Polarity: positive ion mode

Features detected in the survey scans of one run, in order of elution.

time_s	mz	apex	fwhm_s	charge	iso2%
237	110.021	1.0e1	10	-	-
237	177.052	9.9e0	3	-	-
238	102.092	1.5e1	8	-	-
239	158.001	1.7e1	6	-	-
239	130.967	5.1e1	40	-	-
240	186.955	3.0e1	5	-	-
240	114.970	1.3e1	6	-	-
240	337.056	4.2e1	5	-	-
241	100.509	8.1e0	4	-	-
242	141.958	4.9e1	4	-	-
242	115.966	1.4e1	12	-	-
242	652.798	6.1e1	3	-	-
242	158.006	1.2e1	5	-	-
243	102.016	7.1e0	8	-	-
243	330.546	3.2e1	4	-	-
244	565.715	6.4e1	2	-	-
244	587.134	6.3e1	4	-	-
244	619.071	6.3e1	3	-	-
244	1746.361	4.4e1	2	1	-
244	445.106	4.2e1	3	-	-
244	708.043	1.4e1	3	-	-
245	728.203	1.7e1	4	-	-
245	727.209	5.0e1	4	-	-
245	958.136	3.1e1	3	-	-
246	956.114	4.7e1	4	-	-
246	612.153	3.4e1	6	-	-
247	592.243	1.1e1	3	-	-
247	481.093	2.2e1	2	-	-
247	112.954	1.0e1	3	-	-
248	145.926	9.4e0	6	-	-
248	596.164	8.1e0	4	-	-
248	151.038	2.6e1	4	-	-
248	110.015	1.6e1	2	-	-
249	159.102	1.5e1	6	-	-
249	157.999	1.6e1	6	-	-
249	155.000	1.4e1	4	-	-
249	569.811	1.1e1	3	-	-
250	587.132	5.2e1	3	1	-
250	548.150	4.9e1	3	-	-
250	569.155	2.0e1	4	-	-
250	603.119	2.0e1	3	-	-
250	111.984	1.1e1	8	-	-
250	619.071	4.3e1	3	1	-
250	1182.228	3.3e1	3	-	-
250	620.059	1.8e1	5	-	-
250	1151.283	1.7e1	3	-	-
250	659.092	1.3e1	3	-	-
250	311.031	9.1e0	5	-	-
251	100.505	9.1e0	4	-	-
252	181.050	6.1e1	2	-	-
253	331.549	9.0e0	3	-	-
253	114.968	1.5e1	3	-	-
253	115.963	1.3e1	3	-	-
255	339.068	3.9e1	4	-	-
255	581.148	1.1e1	6	-	-
257	738.084	9.1e0	6	-	-
257	617.147	6.2e1	4	-	-
257	633.109	1.8e1	3	-	-
258	434.109	5.5e1	3	-	-
258	102.091	2.4e1	13	-	-
259	130.005	7.5e0	4	-	-
260	593.148	2.1e1	3	-	-
261	186.959	2.8e1	4	-	-
262	154.990	1.5e1	4	-	-
262	235.183	2.8e1	3	-	-
263	128.952	4.7e1	9	-	-
263	566.164	2.8e1	3	-	-
263	179.069	5.6e1	3	-	-
263	105.032	2.9e1	4	-	-
263	112.960	1.6e1	5	-	-
263	145.929	1.5e1	4	-	-
264	102.090	1.9e1	12	-	-
264	308.084	7.6e0	5	-	-
265	841.126	4.8e1	4	-	-
265	771.192	3.4e1	3	-	-
265	177.053	2.5e1	3	-	-
265	1543.398	8.1e0	2	-	-
265	1302.243	6.2e1	3	-	-
265	819.190	6.1e1	4	1	-
265	840.110	4.8e1	3	-	-
265	1465.296	3.4e1	2	-	-
265	785.193	2.9e1	4	-	-
265	648.166	2.4e1	4	-	-
265	663.117	2.1e1	4	-	-
266	219.103	2.7e1	4	-	-
266	559.045	2.5e1	2	-	-
267	171.992	1.1e1	5	-	-
267	579.164	3.5e1	5	-	-
268	111.019	3.8e1	24	-	-
268	186.958	2.8e1	4	-	-
270	483.235	6.3e1	3	-	-
270	115.966	1.5e1	6	-	-
270	111.981	1.4e1	12	-	-
270	536.219	2.1e1	3	-	-
270	184.984	7.1e0	6	-	-
271	112.958	1.1e1	4	-	-
271	801.206	3.8e1	4	-	-
271	186.954	3.2e1	7	-	-
271	565.148	3.1e1	4	-	-
271	112.018	1.6e1	10	-	-
